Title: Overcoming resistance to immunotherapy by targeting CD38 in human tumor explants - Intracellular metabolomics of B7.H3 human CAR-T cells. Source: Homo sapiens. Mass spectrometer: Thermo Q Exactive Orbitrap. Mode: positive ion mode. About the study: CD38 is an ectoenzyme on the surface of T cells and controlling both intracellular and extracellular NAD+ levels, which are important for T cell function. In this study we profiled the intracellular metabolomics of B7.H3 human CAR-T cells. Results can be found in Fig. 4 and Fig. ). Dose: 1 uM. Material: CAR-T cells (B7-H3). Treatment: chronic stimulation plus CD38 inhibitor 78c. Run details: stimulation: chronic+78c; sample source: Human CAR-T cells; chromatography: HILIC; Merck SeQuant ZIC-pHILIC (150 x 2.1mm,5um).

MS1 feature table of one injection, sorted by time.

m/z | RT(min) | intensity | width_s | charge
792.555 | 1.67 | 5.2e5 | 12 | 1
115.076 | 1.67 | 5.2e5 | 24 | -
772.621 | 1.67 | 5.1e5 | 16 | 1
438.380 | 1.67 | 4.8e5 | 15 | -
744.554 | 1.67 | 4.8e5 | 13 | 1
415.342 | 1.67 | 4.3e5 | 9 | -
701.559 | 1.67 | 4.3e5 | 14 | -
480.316 | 1.67 | 4.2e5 | 12 | -
720.588 | 1.67 | 4.2e5 | 16 | -
772.584 | 1.67 | 4.2e5 | 16 | -
794.568 | 1.67 | 4.0e5 | 14 | 1
502.375 | 1.67 | 3.9e5 | 12 | -
818.607 | 1.67 | 3.9e5 | 14 | 1
854.584 | 1.67 | 3.8e5 | 13 | -
720.554 | 1.67 | 3.7e5 | 10 | -
526.432 | 1.67 | 3.6e5 | 15 | -
190.072 | 1.67 | 3.6e5 | 14 | -
455.335 | 1.67 | 3.6e5 | 10 | -
598.490 | 1.67 | 3.5e5 | 8 | -
796.583 | 1.67 | 3.4e5 | 13 | -
718.536 | 1.67 | 3.2e5 | 17 | -
84.507 | 1.67 | 3.1e5 | 14 | -
774.545 | 1.67 | 3.1e5 | 15 | -
510.437 | 1.67 | 3.1e5 | 9 | -
730.570 | 1.67 | 3.0e5 | 5 | -
570.458 | 1.67 | 3.0e5 | 14 | -
800.616 | 1.67 | 2.9e5 | 17 | -
814.563 | 1.67 | 2.8e5 | 8 | -
924.271 | 1.67 | 2.8e5 | 13 | -
443.278 | 1.67 | 2.7e5 | 14 | -
466.411 | 1.67 | 2.7e5 | 12 | -
684.203 | 1.67 | 2.7e5 | 9 | -
660.579 | 1.67 | 2.5e5 | 13 | -
644.495 | 1.69 | 2.4e6 | 13 | 1
424.364 | 1.69 | 1.8e6 | 13 | 1
724.529 | 1.69 | 1.5e6 | 16 | 1
297.083 | 1.69 | 1.4e6 | 13 | -
422.348 | 1.69 | 1.3e6 | 12 | 1
584.474 | 1.69 | 1.3e6 | 12 | 1
752.559 | 1.69 | 1.2e6 | 16 | 1
768.590 | 1.69 | 1.2e6 | 14 | 1
714.606 | 1.69 | 1.2e6 | 9 | 1
387.311 | 1.69 | 1.1e6 | 14 | -
460.294 | 1.69 | 1.0e6 | 10 | -
722.507 | 1.69 | 9.4e5 | 13 | 1
716.555 | 1.69 | 9.3e5 | 14 | 1
380.337 | 1.69 | 8.8e5 | 13 | -
504.321 | 1.69 | 8.2e5 | 12 | -
742.637 | 1.69 | 7.6e5 | 8 | 1
706.539 | 1.69 | 7.5e5 | 14 | 1
450.380 | 1.69 | 6.6e5 | 13 | -
590.427 | 1.69 | 6.5e5 | 12 | -
498.401 | 1.69 | 5.9e5 | 12 | -
686.574 | 1.69 | 5.8e5 | 9 | -
452.395 | 1.69 | 5.7e5 | 12 | -
528.412 | 1.69 | 5.5e5 | 17 | -
616.464 | 1.69 | 5.5e5 | 10 | -
548.348 | 1.69 | 5.3e5 | 12 | -
482.406 | 1.69 | 5.2e5 | 15 | -
313.274 | 1.69 | 4.9e5 | 16 | -
542.428 | 1.69 | 4.9e5 | 15 | -
572.438 | 1.69 | 4.8e5 | 14 | -
413.230 | 1.69 | 4.7e5 | 14 | -
749.533 | 1.69 | 4.7e5 | 13 | -
546.401 | 1.69 | 4.7e5 | 12 | -
84.509 | 1.69 | 4.4e5 | 15 | -
416.268 | 1.69 | 4.2e5 | 9 | -
184.074 | 1.69 | 4.0e5 | 20 | -
336.311 | 1.69 | 3.9e5 | 13 | -
394.353 | 1.69 | 3.9e5 | 16 | -
586.454 | 1.69 | 3.9e5 | 12 | -
554.463 | 1.69 | 3.9e5 | 12 | -
777.564 | 1.69 | 3.6e5 | 16 | -
421.233 | 1.69 | 3.6e5 | 17 | -
630.479 | 1.69 | 3.4e5 | 9 | -
692.559 | 1.69 | 3.3e5 | 14 | -
419.317 | 1.69 | 3.3e5 | 16 | -
822.636 | 1.69 | 3.3e5 | 14 | -
779.578 | 1.69 | 3.3e5 | 14 | -
610.185 | 1.69 | 3.1e5 | 12 | -
319.284 | 1.69 | 3.0e5 | 6 | -
408.369 | 1.69 | 2.9e5 | 14 | -
322.078 | 1.69 | 2.8e5 | 20 | -
474.310 | 1.69 | 2.8e5 | 8 | -
531.362 | 1.69 | 2.7e5 | 8 | -
458.323 | 1.69 | 2.7e5 | 6 | -
507.370 | 1.69 | 2.6e5 | 8 | -
704.517 | 1.69 | 2.6e5 | 9 | -
471.321 | 1.69 | 2.6e5 | 13 | -
373.295 | 1.69 | 2.5e5 | 8 | -
674.505 | 1.69 | 2.5e5 | 10 | -
78.174 | 1.69 | 2.5e5 | 12 | -
821.628 | 1.69 | 2.4e5 | 14 | -
713.610 | 1.69 | 2.4e5 | 5 | -
813.685 | 1.71 | 1.1e6 | 17 | 1
440.359 | 1.71 | 5.3e5 | 17 | -
405.321 | 1.71 | 4.1e5 | 13 | -
520.510 | 1.71 | 3.9e5 | 16 | -
363.311 | 1.71 | 3.1e5 | 14 | -
660.490 | 1.71 | 2.7e5 | 16 | -
298.082 | 1.71 | 2.4e5 | 10 | -
343.154 | 1.73 | 7.8e5 | 16 | 1
355.285 | 1.73 | 4.8e5 | 14 | -
454.375 | 1.73 | 4.7e5 | 12 | -
770.503 | 1.73 | 3.9e5 | 13 | -
457.239 | 1.73 | 3.3e5 | 21 | -
675.543 | 1.73 | 2.9e5 | 9 | -
452.285 | 1.73 | 2.7e5 | 13 | -
558.422 | 1.73 | 2.7e5 | 10 | -
731.606 | 1.73 | 2.3e5 | 10 | -
101.071 | 1.75 | 2.1e6 | 5 | -
154.098 | 1.75 | 1.9e6 | 5 | -
170.093 | 1.75 | 1.3e6 | 5 | -
144.113 | 1.75 | 1.1e6 | 5 | -
427.304 | 1.75 | 9.0e5 | 16 | 1
487.281 | 1.75 | 8.9e5 | 13 | -
388.315 | 1.75 | 3.3e5 | 13 | -
390.322 | 1.75 | 3.2e5 | 16 | -
352.161 | 1.77 | 2.0e6 | 12 | 1
458.235 | 1.77 | 1.3e6 | 17 | 1
85.076 | 1.77 | 1.0e6 | 6 | -
473.265 | 1.77 | 9.5e5 | 15 | -
369.352 | 1.77 | 8.1e5 | 20 | 1
345.264 | 1.77 | 7.6e5 | 14 | -
484.385 | 1.77 | 6.9e5 | 16 | -
107.086 | 1.77 | 6.1e5 | 19 | -
305.175 | 1.77 | 5.9e5 | 15 | -
535.217 | 1.77 | 5.3e5 | 16 | -
410.348 | 1.77 | 3.8e5 | 15 | -
798.534 | 1.77 | 3.8e5 | 13 | -
299.150 | 1.77 | 3.7e5 | 21 | -
426.343 | 1.77 | 3.5e5 | 10 | -
585.318 | 1.77 | 2.8e5 | 12 | -
689.559 | 1.77 | 2.7e5 | 14 | -
369.183 | 1.77 | 2.5e5 | 13 | -
460.270 | 1.78 | 2.3e6 | 17 | 1
536.213 | 1.78 | 2.0e6 | 16 | 1
441.208 | 1.78 | 1.3e6 | 16 | 1
327.008 | 1.78 | 1.3e6 | 12 | -
397.201 | 1.78 | 1.1e6 | 15 | 1
362.290 | 1.78 | 1.0e6 | 15 | -
295.118 | 1.78 | 8.9e5 | 16 | -
519.186 | 1.78 | 6.5e5 | 16 | 1
275.113 | 1.78 | 6.0e5 | 13 | -
331.002 | 1.78 | 4.3e5 | 13 | -
98.984 | 1.78 | 3.9e5 | 12 | -
440.213 | 1.78 | 3.6e5 | 15 | -
133.065 | 1.78 | 3.5e5 | 15 | -
470.369 | 1.78 | 3.2e5 | 12 | -
297.242 | 1.78 | 3.1e5 | 20 | -
343.132 | 1.78 | 2.8e5 | 8 | -
179.126 | 1.78 | 2.7e5 | 78 | -
322.201 | 1.78 | 2.6e5 | 14 | -
271.227 | 1.78 | 2.6e5 | 9 | -
446.254 | 1.78 | 2.4e5 | 6 | -
404.301 | 1.78 | 2.3e5 | 10 | -
453.168 | 1.80 | 1.3e6 | 17 | 1
329.005 | 1.80 | 1.1e6 | 13 | -
343.188 | 1.80 | 1.1e6 | 12 | -
404.220 | 1.80 | 9.0e5 | 13 | -
360.181 | 1.80 | 8.2e5 | 16 | 1
367.246 | 1.80 | 7.5e5 | 16 | -
243.183 | 1.80 | 7.1e5 | 15 | 2
119.083 | 1.80 | 4.6e5 | 16 | -
396.333 | 1.80 | 4.0e5 | 15 | -
398.242 | 1.80 | 3.9e5 | 19 | -
357.167 | 1.80 | 3.4e5 | 10 | -
295.227 | 1.80 | 3.0e5 | 17 | -
502.280 | 1.80 | 2.9e5 | 13 | -
335.219 | 1.80 | 2.9e5 | 24 | -
514.396 | 1.80 | 2.7e5 | 14 | -
299.162 | 1.82 | 2.3e6 | 9 | 1
171.138 | 1.82 | 5.9e5 | 12 | -
299.222 | 1.82 | 3.3e5 | 14 | -
369.263 | 1.82 | 2.6e5 | 12 | -
313.237 | 1.82 | 2.5e5 | 14 | -
105.034 | 1.84 | 1.6e6 | 20 | -
518.276 | 1.84 | 1.3e6 | 17 | 1
276.196 | 1.84 | 7.1e5 | 15 | -
321.144 | 1.84 | 5.9e5 | 8 | -
329.269 | 1.84 | 3.5e5 | 13 | -
353.079 | 1.84 | 3.3e5 | 13 | -
277.200 | 1.84 | 2.6e5 | 8 | -
190.050 | 1.84 | 2.3e5 | 17 | -
240.121 | 1.86 | 1.0e6 | 12 | -
235.165 | 1.86 | 6.4e5 | 9 | -
147.040 | 1.86 | 5.7e5 | 10 | -
524.373 | 1.86 | 2.7e5 | 14 | -
431.207 | 1.86 | 2.3e5 | 12 | -
181.109 | 1.88 | 2.4e6 | 6 | -
155.093 | 1.88 | 2.4e6 | 7 | -
168.113 | 1.88 | 2.3e6 | 5 | -
139.098 | 1.88 | 2.2e6 | 5 | -
126.103 | 1.88 | 2.2e6 | 5 | -
169.109 | 1.88 | 2.2e6 | 6 | -
152.082 | 1.88 | 2.1e6 | 5 | -
220.120 | 1.88 | 2.1e6 | 6 | -
170.093 | 1.88 | 2.1e6 | 5 | -
175.098 | 1.88 | 2.1e6 | 5 | -
126.066 | 1.88 | 2.1e6 | 5 | -
217.120 | 1.88 | 2.0e6 | 6 | -
156.077 | 1.88 | 2.0e6 | 5 | -
165.114 | 1.88 | 2.0e6 | 5 | -
149.082 | 1.88 | 2.0e6 | 5 | -
115.087 | 1.88 | 1.9e6 | 6 | -
194.104 | 1.88 | 1.9e6 | 5 | -
138.103 | 1.88 | 1.8e6 | 5 | -
138.066 | 1.88 | 1.8e6 | 5 | -
202.109 | 1.88 | 1.7e6 | 5 | -
206.104 | 1.88 | 1.7e6 | 7 | -
128.082 | 1.88 | 1.7e6 | 6 | -
145.097 | 1.88 | 1.7e6 | 6 | -
316.212 | 1.88 | 1.7e6 | 12 | -
150.103 | 1.88 | 1.7e6 | 5 | -
177.114 | 1.88 | 1.7e6 | 8 | -
208.120 | 1.88 | 1.6e6 | 5 | -
123.067 | 1.88 | 1.6e6 | 5 | -
178.109 | 1.88 | 1.6e6 | 9 | -
164.093 | 1.88 | 1.6e6 | 5 | -
127.087 | 1.88 | 1.6e6 | 5 | -
111.092 | 1.88 | 1.6e6 | 5 | -
113.071 | 1.88 | 1.5e6 | 5 | -
144.113 | 1.88 | 1.5e6 | 5 | -
117.066 | 1.88 | 1.5e6 | 6 | -
142.098 | 1.88 | 1.4e6 | 7 | -
176.093 | 1.88 | 1.4e6 | 5 | -
197.104 | 1.88 | 1.4e6 | 6 | -
191.093 | 1.88 | 1.4e6 | 7 | -
232.119 | 1.88 | 1.4e6 | 6 | -
218.104 | 1.88 | 1.3e6 | 6 | -
148.087 | 1.88 | 1.3e6 | 5 | -
164.082 | 1.88 | 1.3e6 | 5 | -
205.109 | 1.88 | 1.3e6 | 5 | -
234.135 | 1.88 | 1.2e6 | 10 | -
209.104 | 1.88 | 1.2e6 | 6 | -
211.119 | 1.88 | 1.2e6 | 9 | -
183.124 | 1.88 | 1.2e6 | 9 | -
195.124 | 1.88 | 1.1e6 | 9 | -
236.114 | 1.88 | 1.1e6 | 9 | -
168.077 | 1.88 | 1.1e6 | 6 | -
153.077 | 1.88 | 1.1e6 | 5 | -
195.088 | 1.88 | 1.1e6 | 13 | -
114.066 | 1.88 | 1.1e6 | 5 | -
216.125 | 1.88 | 1.1e6 | 3 | -
178.098 | 1.88 | 1.0e6 | 9 | -
183.088 | 1.88 | 1.0e6 | 9 | -
188.093 | 1.88 | 1.0e6 | 5 | -
153.114 | 1.88 | 9.4e5 | 6 | -
189.114 | 1.88 | 9.2e5 | 8 | -
139.087 | 1.88 | 9.0e5 | 6 | -
111.055 | 1.88 | 8.7e5 | 7 | -
219.123 | 1.88 | 8.6e5 | 10 | -
134.071 | 1.88 | 8.5e5 | 7 | -
109.076 | 1.88 | 8.1e5 | 6 | -
177.077 | 1.88 | 8.1e5 | 5 | -
141.066 | 1.88 | 7.9e5 | 9 | -
309.227 | 1.88 | 7.6e5 | 8 | -
180.088 | 1.88 | 6.9e5 | 7 | -
273.147 | 1.88 | 6.8e5 | 8 | -
448.329 | 1.88 | 6.8e5 | 15 | -
87.092 | 1.88 | 6.7e5 | 6 | -
261.110 | 1.88 | 5.6e5 | 8 | -
290.171 | 1.88 | 5.3e5 | 10 | -
228.124 | 1.88 | 4.3e5 | 16 | -
173.082 | 1.88 | 4.3e5 | 8 | -
474.269 | 1.88 | 3.4e5 | 13 | -
235.154 | 1.88 | 3.1e5 | 8 | -
267.196 | 1.88 | 2.9e5 | 14 | -
326.254 | 1.88 | 2.7e5 | 7 | -
128.144 | 1.88 | 2.5e5 | 21 | -
364.151 | 1.90 | 1.5e6 | 10 | 1
192.139 | 1.90 | 1.4e6 | 12 | -
239.128 | 1.90 | 8.5e5 | 10 | -
191.164 | 1.90 | 5.5e5 | 9 | -
225.149 | 1.90 | 4.5e5 | 12 | -
101.060 | 1.90 | 3.9e5 | 14 | -
269.139 | 1.90 | 3.4e5 | 15 | -
320.171 | 1.90 | 3.4e5 | 9 | -
496.340 | 1.90 | 3.4e5 | 19 | -
345.275 | 1.90 | 3.1e5 | 10 | -
244.227 | 1.90 | 3.0e5 | 17 | -
269.211 | 1.90 | 3.0e5 | 13 | -
384.296 | 1.90 | 2.9e5 | 10 | -
211.170 | 1.90 | 2.8e5 | 19 | -
296.132 | 1.92 | 1.3e6 | 10 | 1
167.107 | 1.92 | 3.2e5 | 13 | -
367.132 | 1.92 | 2.7e5 | 7 | -
390.072 | 1.94 | 1.6e6 | 9 | -
113.060 | 1.94 | 1.0e6 | 9 | -
163.133 | 1.94 | 7.2e5 | 9 | -
224.056 | 1.94 | 3.7e5 | 10 | -
257.058 | 1.94 | 3.7e5 | 8 | -
385.114 | 1.94 | 3.6e5 | 9 | -
207.159 | 1.94 | 3.0e5 | 6 | -
238.092 | 1.94 | 2.9e5 | 6 | -
188.128 | 1.94 | 2.9e5 | 9 | -
193.159 | 1.94 | 2.6e5 | 20 | -
250.178 | 1.94 | 2.5e5 | 20 | -
267.171 | 1.94 | 2.4e5 | 14 | -
387.130 | 1.96 | 5.7e5 | 10 | -
236.150 | 1.96 | 3.9e5 | 10 | -
146.981 | 1.96 | 3.2e5 | 123 | -
274.084 | 1.96 | 2.5e5 | 7 | -
362.135 | 1.96 | 2.3e5 | 6 | -
233.079 | 1.98 | 2.0e6 | 8 | -
249.160 | 1.98 | 9.3e5 | 10 | -
273.168 | 1.98 | 4.5e5 | 10 | -
290.269 | 1.98 | 3.6e5 | 19 | -
336.156 | 2.00 | 1.9e6 | 10 | 1
438.170 | 2.00 | 1.8e6 | 8 | 1
373.062 | 2.00 | 1.8e6 | 9 | 1
210.149 | 2.00 | 1.6e6 | 10 | 1
414.185 | 2.00 | 1.3e6 | 16 | -
220.133 | 2.00 | 1.2e6 | 9 | -
371.327 | 2.00 | 8.7e5 | 16 | 1
239.176 | 2.00 | 6.4e5 | 17 | -
223.181 | 2.00 | 5.8e5 | 13 | -
520.334 | 2.00 | 4.6e5 | 12 | -
398.115 | 2.00 | 3.9e5 | 6 | -
691.187 | 2.00 | 3.4e5 | 5 | -
242.175 | 2.00 | 3.4e5 | 16 | -
91.054 | 2.00 | 3.3e5 | 8 | -
505.212 | 2.00 | 2.8e5 | 5 | -
564.360 | 2.00 | 2.6e5 | 9 | -
169.086 | 2.00 | 2.3e5 | 14 | -
114.037 | 2.02 | 2.2e6 | 9 | -
380.164 | 2.02 | 1.6e6 | 8 | 1
352.133 | 2.02 | 1.5e6 | 8 | 1
307.111 | 2.02 | 7.5e5 | 9 | -
209.092 | 2.02 | 5.5e5 | 19 | -
314.161 | 2.02 | 5.2e5 | 24 | -
189.070 | 2.02 | 4.9e5 | 8 | -
324.166 | 2.02 | 4.9e5 | 9 | -
117.055 | 2.02 | 4.7e5 | 7 | -
171.149 | 2.02 | 3.9e5 | 13 | -
256.127 | 2.02 | 3.6e5 | 8 | -
302.114 | 2.02 | 3.3e5 | 13 | -
200.165 | 2.02 | 3.2e5 | 20 | -
87.055 | 2.02 | 2.8e5 | 9 | -
123.081 | 2.02 | 2.8e5 | 21 | -
331.140 | 2.04 | 1.1e6 | 15 | -
230.248 | 2.04 | 9.7e5 | 14 | -
259.119 | 2.04 | 8.0e5 | 13 | -
476.307 | 2.04 | 7.4e5 | 9 | -
234.087 | 2.04 | 5.6e5 | 22 | -
216.196 | 2.04 | 5.1e5 | 16 | -
269.186 | 2.04 | 4.0e5 | 13 | -
253.143 | 2.04 | 3.4e5 | 14 | -
125.090 | 2.04 | 2.7e5 | 26 | -
301.130 | 2.04 | 2.4e5 | 16 | -
137.096 | 2.04 | 2.4e5 | 16 | -
245.104 | 2.06 | 2.3e6 | 13 | -
301.285 | 2.06 | 1.3e6 | 13 | 1
432.281 | 2.06 | 1.1e6 | 10 | 1
334.140 | 2.06 | 6.4e5 | 10 | -
237.170 | 2.06 | 6.1e5 | 8 | -
360.061 | 2.06 | 6.0e5 | 10 | -
183.102 | 2.06 | 4.4e5 | 8 | -
177.128 | 2.06 | 3.2e5 | 12 | -
254.111 | 2.06 | 2.3e5 | 7 | -
313.130 | 2.07 | 7.8e5 | 15 | -
211.072 | 2.07 | 6.6e5 | 8 | -
280.139 | 2.07 | 5.6e5 | 9 | -
263.114 | 2.07 | 4.9e5 | 22 | -
228.170 | 2.07 | 3.6e5 | 6 | -
285.095 | 2.07 | 3.5e5 | 9 | -
173.137 | 2.07 | 3.4e5 | 22 | -
375.130 | 2.07 | 3.1e5 | 9 | -
221.165 | 2.07 | 2.6e5 | 12 | -
120.066 | 2.07 | 2.3e5 | 24 | -
222.124 | 2.09 | 2.4e6 | 10 | 1
388.255 | 2.09 | 1.4e6 | 9 | -
266.173 | 2.09 | 7.2e5 | 7 | -
198.186 | 2.09 | 5.4e5 | 8 | -
268.093 | 2.09 | 4.7e5 | 16 | -
152.107 | 2.09 | 3.1e5 | 12 | -
254.160 | 2.09 | 2.7e5 | 7 | -
186.149 | 2.09 | 2.5e5 | 15 | -
193.144 | 2.11 | 2.3e6 | 7 | -
85.076 | 2.11 | 2.1e6 | 5 | -
196.061 | 2.11 | 4.6e5 | 6 | -
210.170 | 2.11 | 3.6e5 | 5 | -
111.081 | 2.11 | 3.6e5 | 8 | -
223.155 | 2.11 | 3.5e5 | 6 | -
117.091 | 2.11 | 3.3e5 | 7 | -
229.157 | 2.11 | 3.3e5 | 5 | -
275.150 | 2.11 | 3.3e5 | 15 | -
344.228 | 2.13 | 2.0e6 | 7 | -
275.278 | 2.13 | 1.0e6 | 19 | -
187.144 | 2.13 | 9.7e5 | 16 | -
323.088 | 2.13 | 8.5e5 | 15 | -
158.118 | 2.13 | 8.2e5 | 9 | -
273.254 | 2.13 | 7.7e5 | 6 | -
215.125 | 2.13 | 7.3e5 | 5 | -
223.108 | 2.13 | 6.3e5 | 13 | -
353.146 | 2.13 | 5.7e5 | 8 | -
327.202 | 2.13 | 5.2e5 | 6 | -
312.146 | 2.13 | 4.7e5 | 13 | -
270.085 | 2.13 | 3.8e5 | 6 | -
317.161 | 2.13 | 2.7e5 | 8 | -
